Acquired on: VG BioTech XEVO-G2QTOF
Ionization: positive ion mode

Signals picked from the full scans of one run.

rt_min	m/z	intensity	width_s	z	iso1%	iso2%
6.78	153.129	1.6e2	4	-	-	-
6.78	169.086	2.1e2	3	-	-	-
6.78	130.050	1.8e2	2	-	-	-
6.79	188.961	1.4e2	1	-	-	-
6.79	139.990	2.2e2	3	-	-	-
6.80	449.232	3.4e2	3	-	-	-
6.80	139.985	1.8e2	2	-	-	-
6.80	423.283	1.4e2	2	-	-	-
6.80	127.112	1.4e2	1	-	-	-
6.80	165.983	1.3e2	2	-	-	-
6.80	453.267	2.1e2	3	-	-	-
6.80	451.237	1.3e2	2	-	-	-
6.81	435.251	2.8e2	10	-	-	-
6.81	110.021	2.4e2	2	-	-	-
6.81	922.428	2.2e2	3	-	-	-
6.81	186.957	1.6e2	6	-	-	-
6.81	267.172	2.1e2	1	-	-	-
6.81	223.991	1.5e2	2	-	-	-
6.81	188.958	1.4e2	1	-	-	-
6.81	183.135	1.4e2	4	-	-	-
6.81	91.502	1.3e2	4	-	-	-
6.82	156.991	1.6e2	2	-	-	-
6.82	469.266	2.8e2	3	-	-	-
6.82	265.162	2.2e2	2	-	-	-
6.82	613.488	2.0e2	3	-	-	-
6.82	223.985	1.5e2	7	-	-	-
6.83	130.007	2.2e2	8	-	-	-
6.83	516.326	1.7e2	1	-	-	-
6.83	455.280	3.9e2	1	-	-	-
6.83	184.986	3.6e2	8	-	-	-
6.83	646.350	3.1e2	5	-	-	-
6.83	511.240	2.3e2	2	-	-	-
6.83	186.980	1.9e2	2	-	-	-
6.83	135.117	1.4e2	1	-	-	-
6.83	488.302	2.2e2	2	-	-	-
6.83	283.176	1.7e2	2	-	-	-
6.83	91.505	1.7e2	1	-	-	-
6.83	153.128	1.6e2	3	-	-	-
6.83	171.148	1.3e2	4	-	-	-
6.84	511.253	2.9e2	2	-	-	-
6.84	130.009	2.4e2	3	-	-	-
6.84	467.246	1.8e2	2	-	-	-
6.84	491.315	1.6e2	2	-	-	-
6.84	228.199	2.2e2	9	-	-	-
6.84	109.102	1.4e2	3	-	-	-
6.84	438.284	1.3e2	2	-	-	-
6.85	295.225	3.9e2	4	-	-	-
6.85	456.288	2.5e2	3	-	-	-
6.85	454.264	2.4e2	5	-	-	-
6.88	530.303	1.6e2	7	-	-	-
6.90	266.158	3.1e2	6	-	-	-
6.90	530.321	2.9e2	5	-	-	-
6.90	281.160	1.3e2	5	-	-	-
6.92	937.487	3.6e2	5	-	-	-
6.92	997.506	1.6e2	6	-	-	-
6.92	634.307	1.5e2	6	-	-	-
6.92	95.084	1.5e2	6	-	-	-
6.94	228.193	2.9e2	10	-	-	-
6.95	147.930	1.9e2	14	-	-	-
6.97	158.152	2.5e2	4	-	-	-
6.98	186.956	2.0e2	4	-	-	-
6.98	183.139	1.8e2	6	-	-	-
7.01	470.260	2.8e2	1	-	-	-
7.02	188.959	2.1e2	4	-	-	-
7.02	190.961	1.8e2	3	-	-	-
7.02	185.152	1.4e2	4	-	-	-
7.02	488.301	4.1e2	2	1	37	-
7.02	459.316	2.3e2	1	-	-	-
7.02	454.257	1.3e2	4	-	-	-
7.03	453.263	3.7e2	2	-	-	-
7.03	509.237	3.1e2	3	-	-	-
7.03	267.170	3.0e2	2	-	-	-
7.03	147.935	1.3e2	1	-	-	-
7.03	130.965	2.0e2	15	-	-	-
7.03	163.042	1.7e2	2	-	-	-
7.03	525.235	1.6e2	2	-	-	-
7.03	459.304	1.4e2	2	-	-	-
7.04	130.008	3.7e2	2	-	-	-
7.04	417.245	3.2e2	2	-	-	-
7.04	399.238	1.4e2	1	-	-	-
7.04	211.170	1.4e2	3	-	-	-
7.04	169.977	3.0e2	5	-	-	-
7.04	223.059	1.7e2	1	-	-	-
7.04	147.930	1.8e2	2	-	-	-
7.04	199.170	1.4e2	2	-	-	-
7.04	417.254	1.4e2	2	-	-	-
7.05	223.986	2.2e2	2	-	-	-
7.05	153.125	1.5e2	11	-	-	-
7.05	115.964	1.5e2	3	-	-	-
7.05	149.131	1.4e2	1	-	-	-
7.05	436.255	2.5e2	3	-	-	-
7.05	102.033	1.9e2	2	-	-	-
7.05	183.138	1.8e2	1	-	-	-
7.06	167.141	2.4e2	3	-	-	-
7.06	90.508	3.3e2	4	-	-	-
7.06	111.521	2.8e2	5	-	-	-
7.06	130.050	2.3e2	2	-	-	-
7.06	113.015	2.2e2	7	-	-	-
7.06	223.066	1.3e2	2	-	-	-
7.07	141.983	2.0e2	4	-	-	-
